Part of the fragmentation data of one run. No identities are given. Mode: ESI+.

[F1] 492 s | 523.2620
STRONG: 86.1005 / 199.1877 / 366.2414
MEDIUM: 84.0502 / 95.0867 / 102.0626 / 132.1053 / 169.1646 / 185.1772 / 201.1322 / 227.1904 / 245.1889 / 260.1447 / 390.0817

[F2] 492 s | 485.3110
STRONG: 91.0586 / 133.1063
MEDIUM: 105.0748 / 134.1101

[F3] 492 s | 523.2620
STRONG: 86.1011 / 201.1257
MEDIUM: 84.0478 / 95.0886 / 119.8465 / 132.1056 / 185.1692 / 199.1866 / 213.1681 / 215.1374 / 237.1965 / 334.0207 / 390.0930 / 465.3211

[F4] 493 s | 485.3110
STRONG: 91.0588 / 133.1068
MEDIUM: 105.0749
WEAK: 134.1105 / 147.0879

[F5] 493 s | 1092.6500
STRONG: 1028.6520 / 1029.6539
MEDIUM: 1092.6539
WEAK: 1030.6587

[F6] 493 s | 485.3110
STRONG: 91.0585 / 133.1060
MEDIUM: 105.0753
WEAK: 134.1072 / 147.0874

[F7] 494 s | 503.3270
STRONG: 91.0599 / 149.0995 / 389.2722 / 503.3280
MEDIUM: 133.1051 / 134.1062 / 264.1554 / 308.1914 / 389.2473 / 390.1772 / 414.8535 / 441.3266 / 459.3329 / 485.3280

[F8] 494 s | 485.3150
STRONG: 91.0583 / 133.1067
MEDIUM: 105.0720
WEAK: 92.0597 / 104.0677 / 134.1075 / 147.0870 / 416.0623

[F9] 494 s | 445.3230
STRONG: 91.0586 / 93.0752 / 105.0734 / 119.0904 / 131.0908 / 143.0921 / 145.1068 / 169.1073 / 171.1228 / 183.1230 / 185.1395
MEDIUM: 95.0893 / 107.0910 / 197.1390

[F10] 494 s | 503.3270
STRONG: 389.2537 / 441.3322 / 503.3302
MEDIUM: 91.0585 / 133.1042 / 389.2868 / 441.3113 / 459.3377
WEAK: 131.0814 / 140.1495 / 193.0227 / 458.0348 / 485.3211 / 486.3353

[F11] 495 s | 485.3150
STRONG: 91.0592 / 133.1063
MEDIUM: 105.0744 / 134.1101
WEAK: 79.0599 / 416.0841

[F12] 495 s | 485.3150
STRONG: 91.0585 / 133.1052
MEDIUM: 105.0744 / 416.0685
WEAK: 134.1070 / 147.0848 / 390.0872 / 396.2697 / 485.3212

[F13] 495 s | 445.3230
STRONG: 91.0587 / 93.0744 / 105.0745 / 119.0902 / 131.0901 / 133.1074 / 143.0920 / 145.1070 / 157.1061 / 159.1233 / 171.1246 / 183.1208 / 195.1214 / 221.1394

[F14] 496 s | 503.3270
STRONG: 503.3271
MEDIUM: 389.2535 / 390.2566 / 441.3255 / 459.3326
WEAK: 95.0888 / 105.0756 / 118.0447 / 309.1954 / 404.2370 / 424.2691 / 442.3343 / 460.3393 / 485.3262

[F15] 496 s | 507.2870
STRONG: 507.2861
MEDIUM: 390.0849
WEAK: 79.0599 / 89.0657 / 97.0700 / 131.0884 / 169.0173 / 293.9944 / 305.9852 / 365.2544 / 385.9724 / 390.0232 / 411.1458 / 415.8400

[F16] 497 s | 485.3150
STRONG: 91.0592 / 133.1065
MEDIUM: 105.0768
WEAK: 92.0578 / 134.1115 / 147.0865 / 212.1120 / 293.9875 / 379.1923 / 388.8038 / 416.0679 / 416.1014 / 442.0842 / 459.2441

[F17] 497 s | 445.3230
STRONG: 91.0595 / 93.0738 / 105.0735 / 119.0902 / 129.0755 / 131.0912 / 133.1087 / 143.0903 / 145.1080 / 155.0909 / 157.1073
MEDIUM: 95.0912 / 107.0902 / 147.1200

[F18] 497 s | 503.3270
STRONG: 389.2551 / 503.3277
MEDIUM: 390.2558 / 441.3232 / 459.3303 / 485.3149 / 486.3171
WEAK: 105.0770 / 107.0892 / 154.1591 / 309.1897 / 360.2505 / 442.3319 / 460.3398

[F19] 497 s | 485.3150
STRONG: 133.1062
MEDIUM: 91.0600 / 105.0764 / 376.0628 / 416.0652 / 416.0836 / 417.0703
WEAK: 134.0970 / 158.1156 / 173.0832 / 416.0513 / 438.1408 / 445.3025 / 485.3098

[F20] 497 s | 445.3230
STRONG: 91.0584 / 93.0737 / 105.0743 / 119.0907 / 131.0900 / 145.1067 / 157.1071 / 169.1064
MEDIUM: 107.0914 / 133.1050 / 143.0903 / 155.0893 / 171.1232 / 195.1275

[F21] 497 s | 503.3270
STRONG: 389.2579 / 441.3235 / 503.3258
MEDIUM: 309.1912 / 390.2557 / 442.3258 / 459.3334 / 485.3167
WEAK: 133.1063 / 135.0455 / 187.1508 / 431.2333 / 443.3156 / 460.3409

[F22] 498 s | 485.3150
STRONG: 91.0579 / 133.1054
MEDIUM: 95.0911 / 105.0750 / 134.1080 / 305.1633 / 416.0638 / 441.3304
WEAK: 196.1231 / 272.1384 / 317.2612 / 342.0401 / 396.7406 / 414.1295

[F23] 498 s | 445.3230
STRONG: 91.0575 / 93.0731 / 105.0744 / 107.0911 / 117.0742 / 119.0889 / 129.0730 / 131.0897 / 143.0901 / 145.1071 / 157.1067 / 169.1059 / 171.1249 / 181.1057

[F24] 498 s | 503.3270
STRONG: 503.3274
MEDIUM: 105.0762 / 291.1902 / 309.1941 / 389.2613 / 441.3284 / 459.3362 / 485.3219
WEAK: 133.1059 / 293.1831 / 390.2690 / 459.3867 / 460.3360 / 485.2954

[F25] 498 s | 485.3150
STRONG: 91.0593 / 105.0756 / 133.1066
MEDIUM: 91.0493 / 111.0848 / 149.1018 / 270.2576 / 305.1710 / 417.9258
WEAK: 111.0054 / 247.1444 / 336.8885 / 355.2753 / 416.0556

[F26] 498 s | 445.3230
STRONG: 91.0582 / 93.0741 / 105.0759 / 117.0723 / 119.0916 / 131.0906 / 143.0913 / 145.1072 / 155.0901 / 157.1082 / 169.1069 / 171.1246
MEDIUM: 95.0899 / 129.0739

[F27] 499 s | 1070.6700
STRONG: 233.1400 / 261.1350 / 352.2575 / 360.2049 / 370.2712 / 475.2341 / 481.2903 / 499.2951 / 517.3063
MEDIUM: 259.0847 / 277.0943 / 411.2341 / 630.3868 / 719.4240

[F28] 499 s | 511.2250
STRONG: 511.2239
MEDIUM: 86.1030 / 365.1743
WEAK: 79.0588 / 81.0775 / 84.0475 / 132.1094 / 195.1880 / 314.2385 / 376.0691 / 378.9430 / 413.2681 / 455.0482 / 470.0487

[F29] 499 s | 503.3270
STRONG: 105.0768 / 389.2583 / 441.3227 / 503.3269
MEDIUM: 84.0492 / 93.0685 / 170.0834 / 244.2953 / 390.2617 / 397.0604 / 442.3304 / 459.3365 / 485.3158 / 486.3168

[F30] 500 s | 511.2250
STRONG: 511.2228
WEAK: 84.0515 / 97.1049 / 102.0583 / 161.1385 / 169.1059 / 195.1841 / 220.0883 / 312.1334 / 324.2215 / 342.2330 / 391.1624 / 495.0498 / 496.2353

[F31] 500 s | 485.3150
STRONG: 91.0586 / 133.1039
MEDIUM: 92.0633 / 105.0737 / 119.0554 / 335.9518 / 401.0445 / 407.3012 / 417.0767
WEAK: 82.0674 / 149.1683 / 215.0835 / 390.0873 / 434.1954

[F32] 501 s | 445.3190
STRONG: 91.0584 / 93.0751 / 105.0744 / 129.0745 / 145.1077 / 157.1074 / 185.1387
MEDIUM: 107.0880 / 119.0905 / 131.0888 / 159.1209 / 171.1203 / 181.1073 / 183.1244

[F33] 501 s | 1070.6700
STRONG: 233.1381 / 261.1347 / 352.2596 / 360.2101 / 370.2689 / 475.2350 / 499.2982 / 517.3082 / 719.4167
MEDIUM: 259.0779 / 277.0957 / 411.2336 / 481.2845 / 630.4037

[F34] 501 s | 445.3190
STRONG: 91.0576 / 93.0742 / 105.0751 / 117.0758 / 119.0908 / 131.0907 / 133.1055 / 143.0907 / 145.1058 / 155.0905 / 159.1221 / 183.1204
MEDIUM: 129.0747 / 181.1067

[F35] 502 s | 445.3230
STRONG: 91.0598 / 93.0742 / 105.0740 / 107.0897 / 119.0905 / 131.0909 / 145.1053 / 155.0902 / 183.1228
MEDIUM: 141.0736 / 143.0910 / 157.1047 / 169.1082 / 207.1255

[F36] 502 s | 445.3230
STRONG: 91.0583 / 93.0762 / 95.0896 / 105.0749 / 107.0897 / 117.0749 / 119.0910 / 131.0912 / 143.0916 / 145.1061 / 155.0927 / 157.1073 / 169.1083 / 183.1216

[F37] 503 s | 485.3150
STRONG: 91.0560 / 178.0899 / 365.1665 / 390.1076
MEDIUM: 86.0663 / 118.0848 / 133.1048 / 134.1101 / 149.1151 / 197.1365 / 204.0735 / 204.1076 / 361.0924 / 464.2561

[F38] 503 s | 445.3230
STRONG: 91.0593 / 93.0749 / 105.0767 / 107.0917 / 119.0900 / 131.0909 / 133.1061 / 143.0913 / 145.1078 / 155.0902 / 169.1080 / 171.1226 / 195.1236 / 211.1543

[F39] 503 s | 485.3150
STRONG: 91.0612 / 93.0724 / 105.0747 / 133.1074 / 274.1123 / 279.2254 / 320.1400 / 438.7727 / 485.3215
MEDIUM: 95.0934 / 109.1050 / 129.0767 / 129.0886 / 332.0457

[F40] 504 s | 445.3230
STRONG: 91.0583 / 105.0748 / 107.0895 / 129.0730 / 131.0916 / 133.1059 / 143.0907 / 145.1050 / 157.1058 / 197.1413
MEDIUM: 93.0732 / 119.0909 / 181.1100 / 195.1234

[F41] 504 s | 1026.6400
STRONG: 245.1412 / 324.2273 / 342.2352 / 455.3244
MEDIUM: 86.1016 / 201.1297 / 217.1469 / 227.1863 / 328.1977 / 346.1549 / 437.3166 / 441.2843 / 459.2405 / 703.4248

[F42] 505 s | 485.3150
STRONG: 105.0672 / 133.1042 / 432.0766
MEDIUM: 97.0677 / 131.0848 / 132.0941 / 134.1049 / 156.1354 / 160.1094 / 169.9739 / 187.1483 / 197.1026 / 218.9196 / 485.3200

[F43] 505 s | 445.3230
STRONG: 91.0590 / 93.0751 / 95.0911 / 105.0750 / 107.0896 / 119.0907 / 131.0898 / 143.0915 / 145.1066 / 147.1238 / 169.1066 / 183.1257 / 195.1242
MEDIUM: 129.0767

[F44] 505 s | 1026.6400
STRONG: 217.1438 / 324.2270 / 342.2386 / 437.3161 / 455.3273 / 459.2458
MEDIUM: 86.1005 / 104.0581 / 199.1891 / 201.1323 / 229.1273 / 245.1416 / 343.3065 / 346.1544

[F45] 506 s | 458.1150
STRONG: 414.0883
MEDIUM: 102.0602 / 292.9758 / 415.0814
WEAK: 105.0765 / 133.1087 / 143.0955 / 145.1088 / 157.1088 / 197.1469 / 318.1170 / 387.0341 / 408.2282 / 416.0932

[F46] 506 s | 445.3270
STRONG: 91.0590 / 93.0747 / 95.0890 / 105.0753 / 117.0746 / 119.0886 / 131.0904 / 143.0901 / 145.1073 / 157.1074 / 209.1359
MEDIUM: 107.0907 / 169.1056 / 183.1260

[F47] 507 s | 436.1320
STRONG: 292.9843 / 376.0735 / 392.1036
MEDIUM: 141.9838 / 252.9624 / 266.9802 / 291.9753 / 293.9891 / 305.9918 / 350.0906 / 374.0928 / 378.0674 / 393.1058 / 394.0982

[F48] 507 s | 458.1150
STRONG: 414.0853
MEDIUM: 155.0866 / 415.0880 / 416.0912
WEAK: 109.1080 / 128.0535 / 133.1082 / 143.0918 / 166.9737 / 183.1189 / 185.1354 / 193.1006 / 337.1234 / 384.0590

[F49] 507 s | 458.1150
STRONG: 414.0860
MEDIUM: 117.0780 / 416.0840
WEAK: 129.0723 / 130.0891 / 131.0943 / 149.1354 / 169.0730 / 181.1106 / 203.1660 / 211.1157 / 261.1658 / 289.9877 / 347.2426

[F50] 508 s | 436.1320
STRONG: 292.9831 / 376.0730 / 392.1053
MEDIUM: 141.9821 / 252.9653 / 266.9809 / 291.9787 / 293.9917 / 305.9936 / 374.0913 / 377.0746 / 378.0695 / 393.1046 / 394.1020

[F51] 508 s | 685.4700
STRONG: 199.1881 / 201.1313
MEDIUM: 86.1007 / 154.1656 / 200.1924 / 227.1684 / 227.1841 / 314.2192 / 328.1945 / 329.2049 / 342.2170
WEAK: 185.1701 / 228.1932 / 441.2841

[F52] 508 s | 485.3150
STRONG: 86.1017 / 143.0869 / 222.1377 / 261.1511 / 442.0643
MEDIUM: 91.0569 / 94.0698 / 105.0737 / 168.0774 / 180.9525 / 187.1374 / 203.9123 / 405.1404 / 445.3049

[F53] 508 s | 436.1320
STRONG: 292.9827 / 376.0717 / 392.1033
MEDIUM: 141.9829 / 251.9579 / 266.9794 / 291.9749 / 293.9854 / 305.9923 / 306.9945 / 350.0937 / 374.0971 / 377.0718 / 378.0645

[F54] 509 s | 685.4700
STRONG: 86.1017 / 199.1882 / 201.1311 / 227.1832
MEDIUM: 183.1157 / 185.1702 / 200.1928 / 215.1084 / 229.1261 / 328.1789 / 328.1965
WEAK: 203.1456 / 253.2326 / 267.2509

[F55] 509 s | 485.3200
STRONG: 91.0557 / 95.0497 / 105.0758 / 107.0975 / 121.0446 / 132.0897 / 134.0286 / 145.1044 / 203.1584 / 240.0969 / 273.1666 / 351.0259 / 383.1722 / 441.3003

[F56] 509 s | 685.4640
STRONG: 86.1017 / 199.1876 / 227.1818 / 328.1939
MEDIUM: 185.1731 / 187.1161 / 200.1868 / 201.1291 / 229.1245 / 245.1902 / 324.2003 / 329.1859 / 376.0840 / 413.3021

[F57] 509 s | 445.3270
STRONG: 91.0588 / 93.0734 / 105.0755 / 119.0901 / 131.0902 / 143.0893 / 145.1070 / 171.1224
MEDIUM: 95.0912 / 107.0900 / 133.1062 / 155.0913 / 183.1252 / 195.1263

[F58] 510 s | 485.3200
STRONG: 79.0604 / 91.0584 / 133.1026 / 169.1078 / 182.0334 / 186.0489 / 249.1184 / 280.1694 / 292.9814 / 390.0836
MEDIUM: 119.0942 / 161.0977 / 174.0570 / 403.1284

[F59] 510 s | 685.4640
STRONG: 86.1014 / 199.1875 / 201.1310 / 215.1096
MEDIUM: 87.1030 / 154.1617 / 185.1704 / 200.1917 / 201.1183 / 213.1672 / 227.1822 / 229.1246 / 328.1904 / 407.9283

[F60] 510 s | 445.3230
STRONG: 91.0586 / 93.0755 / 105.0740 / 119.0902 / 131.0906 / 133.1040 / 143.0898 / 145.1086 / 195.1255 / 209.1393
MEDIUM: 107.0899 / 117.0730 / 159.1239 / 197.1420

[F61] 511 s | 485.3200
STRONG: 103.0579 / 104.0739 / 159.0869 / 250.2600 / 252.9635 / 275.2061 / 278.2644 / 306.1168 / 321.1923 / 337.0345 / 365.1543 / 431.0950 / 453.1572 / 485.3249

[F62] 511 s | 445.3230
STRONG: 91.0596 / 93.0740 / 105.0747 / 119.0908 / 131.0915 / 143.0917 / 145.1062 / 155.0918 / 169.1062 / 195.1233
MEDIUM: 95.0906 / 157.1081 / 159.1225 / 235.1499

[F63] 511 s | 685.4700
STRONG: 199.1882 / 201.1299 / 227.1836
MEDIUM: 86.0975 / 147.0754 / 154.1674 / 166.0901 / 175.1412 / 184.1137 / 282.1871 / 295.2557 / 343.2062 / 432.0024 / 666.1203

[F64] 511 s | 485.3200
STRONG: 86.1043 / 105.0790 / 133.1031 / 136.0784 / 147.1181 / 177.0557 / 187.1289 / 197.1474 / 227.1084 / 254.9823 / 265.2048 / 295.2464 / 363.2849 / 442.0719

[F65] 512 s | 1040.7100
STRONG: 356.2529 / 469.3418
MEDIUM: 199.1881 / 227.1820 / 328.2591 / 357.2581 / 441.2825 / 582.4274
WEAK: 86.1017 / 229.1271 / 328.1979 / 338.2428 / 470.3470 / 685.4702

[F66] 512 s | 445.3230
STRONG: 91.0578 / 93.0744 / 105.0744 / 117.0763 / 119.0903 / 131.0910 / 143.0920 / 145.1076 / 155.0933 / 181.1083
MEDIUM: 129.0735 / 133.1062 / 159.1216 / 195.1225

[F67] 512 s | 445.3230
STRONG: 91.0598 / 93.0750 / 105.0745 / 107.0895 / 119.0891 / 131.0909 / 143.0893 / 145.1082 / 155.0920 / 157.1071 / 171.1207 / 183.1241 / 195.1209
MEDIUM: 235.1586

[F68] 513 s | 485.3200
STRONG: 116.0731 / 121.0349 / 254.9727 / 320.0137 / 336.0532 / 357.2570 / 370.0665 / 391.7873 / 441.3275 / 442.3243
MEDIUM: 178.1226 / 188.1148 / 237.0573 / 306.1079

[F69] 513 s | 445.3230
STRONG: 91.0582 / 93.0749 / 95.0895 / 105.0740 / 117.0741 / 119.0902 / 131.0902 / 133.1030 / 143.0926 / 145.1074 / 169.1098 / 171.1229 / 183.1241 / 195.1228

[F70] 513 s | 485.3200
STRONG: 91.0543 / 95.0914 / 142.9428 / 283.1714 / 287.9400 / 390.0789 / 399.3069 / 453.1558
MEDIUM: 118.0407 / 275.1627 / 292.9804 / 307.1160 / 377.0830 / 429.3022

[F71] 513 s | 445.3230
STRONG: 91.0584 / 93.0746 / 105.0753 / 107.0921 / 119.0901 / 131.0906 / 133.1066 / 143.0901 / 145.1072 / 183.1246 / 184.1272
MEDIUM: 157.1047 / 181.1100 / 195.1234

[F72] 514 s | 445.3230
STRONG: 91.0588 / 93.0738 / 95.0898 / 105.0756 / 107.0897 / 119.0906 / 131.0910 / 133.1068 / 145.1055 / 155.0917 / 159.1230 / 171.1227 / 181.1086 / 195.1241

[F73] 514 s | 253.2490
STRONG: 98.0654
MEDIUM: 166.0766 / 200.9102
WEAK: 79.0566 / 88.0494 / 93.0801 / 96.0904 / 117.0715 / 123.1195 / 144.0834 / 146.0765 / 158.1077 / 167.0887 / 199.1552

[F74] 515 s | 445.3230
STRONG: 91.0575 / 93.0744 / 105.0743 / 117.0743 / 119.0919 / 143.0924 / 145.1060 / 157.1099 / 169.1081 / 195.1242
MEDIUM: 95.0893 / 129.0749 / 131.0899 / 133.1078

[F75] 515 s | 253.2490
STRONG: 98.0655
MEDIUM: 91.0611 / 99.0655 / 143.0909 / 209.1225 / 218.9216
WEAK: 69.0357 / 110.0098 / 111.0466 / 115.0655 / 135.0676 / 151.0342 / 156.0973 / 179.0905

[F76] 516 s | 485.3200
STRONG: 105.0661 / 124.1267 / 140.1149 / 145.1098 / 162.1417 / 165.1398 / 176.0134 / 305.1540 / 342.1412 / 415.3691 / 430.0800 / 441.3277
MEDIUM: 107.0915 / 129.0726

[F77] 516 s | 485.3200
STRONG: 297.1144 / 423.5125 / 445.8219 / 485.3147
MEDIUM: 131.0685 / 148.0821 / 184.0006 / 247.1756 / 280.9343 / 334.0209 / 365.1674 / 390.0990 / 413.0550 / 481.5186

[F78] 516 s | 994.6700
STRONG: 199.1864 / 227.1837 / 310.2119 / 328.2169 / 423.2937 / 441.2995
MEDIUM: 86.1017 / 201.1320 / 311.2095 / 328.1949 / 342.2139 / 395.2796 / 442.3022 / 554.3940

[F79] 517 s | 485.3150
STRONG: 105.0772 / 131.0909 / 416.0655
MEDIUM: 91.0633 / 102.0636 / 120.0904 / 153.0802 / 157.1052 / 286.1531 / 293.0211 / 294.2481 / 390.0947 / 401.1842 / 416.8376

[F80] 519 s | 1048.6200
STRONG: 1048.6251
WEAK: 409.2375 / 481.2197 / 499.2283 / 612.3215 / 725.4049 / 726.4063 / 732.4488 / 733.4580 / 804.4371 / 805.4398 / 822.4482 / 935.5349 / 936.5419

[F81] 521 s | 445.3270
STRONG: 91.0587 / 93.0752 / 105.0733 / 117.0750 / 119.0904 / 121.1037 / 131.0915 / 133.1077 / 143.0907 / 145.1076 / 157.1074 / 183.1235 / 185.1388 / 197.1391

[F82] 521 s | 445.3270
STRONG: 91.0585 / 93.0751 / 105.0729 / 119.0902 / 131.0917 / 143.0908 / 145.1060 / 183.1240 / 209.1386
MEDIUM: 107.0906 / 155.0927 / 169.1075 / 181.1098 / 211.1533

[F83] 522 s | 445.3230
STRONG: 91.0601 / 105.0737 / 117.0747 / 131.0908 / 133.1062 / 143.0907 / 145.1075 / 157.1093 / 171.1191 / 183.1231
MEDIUM: 93.0738 / 119.0900 / 129.0765 / 221.1333

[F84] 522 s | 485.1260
STRONG: 485.1264
MEDIUM: 255.1059
WEAK: 121.0546 / 141.0699 / 154.1269 / 158.0799 / 169.0975 / 209.1330 / 219.1844 / 223.1470 / 247.1633 / 355.0209 / 401.2358 / 447.3336

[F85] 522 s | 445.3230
STRONG: 91.0581 / 93.0737 / 105.0746 / 107.0893 / 117.0756 / 119.0903 / 131.0899 / 133.1037 / 143.0896 / 145.1067 / 155.0892 / 159.1224 / 195.1257 / 207.0380

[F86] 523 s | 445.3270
STRONG: 91.0593 / 105.0745 / 131.0897 / 143.0897 / 145.1076 / 147.1236 / 157.1052 / 169.1090 / 195.1247 / 197.1384
MEDIUM: 107.0910 / 119.0898 / 171.1242 / 183.1211

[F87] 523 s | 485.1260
STRONG: 485.1276
MEDIUM: 183.1160 / 269.9169 / 339.1860 / 365.1871
WEAK: 72.0825 / 86.1021 / 145.1051 / 179.0864 / 196.1507 / 201.1051 / 229.1426 / 311.2601 / 390.0802

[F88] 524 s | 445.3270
STRONG: 91.0578 / 93.0735 / 95.0908 / 105.0742 / 117.0732 / 129.0725 / 131.0913 / 143.0925 / 145.1055 / 147.1217 / 157.1077 / 169.1070 / 195.1212
MEDIUM: 183.1229

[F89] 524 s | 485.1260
STRONG: 485.1257
MEDIUM: 183.1215 / 200.1807 / 429.2999
WEAK: 84.0483 / 124.0282 / 126.0974 / 169.1040 / 238.1068 / 249.1443 / 280.8768 / 310.2026 / 395.2720 / 445.1997

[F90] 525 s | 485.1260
STRONG: 86.0887 / 86.1032 / 113.1139 / 145.1071 / 201.1363 / 229.1191 / 251.1503 / 292.2029
MEDIUM: 102.0538 / 222.1153 / 261.1335 / 293.1203 / 356.0615 / 441.3295

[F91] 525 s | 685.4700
STRONG: 86.1004 / 199.1880 / 227.1852
MEDIUM: 185.1680 / 200.1938 / 201.1319 / 213.1683 / 229.1250 / 267.2496 / 328.2013
WEAK: 215.1122 / 228.1889 / 329.1970 / 441.2888
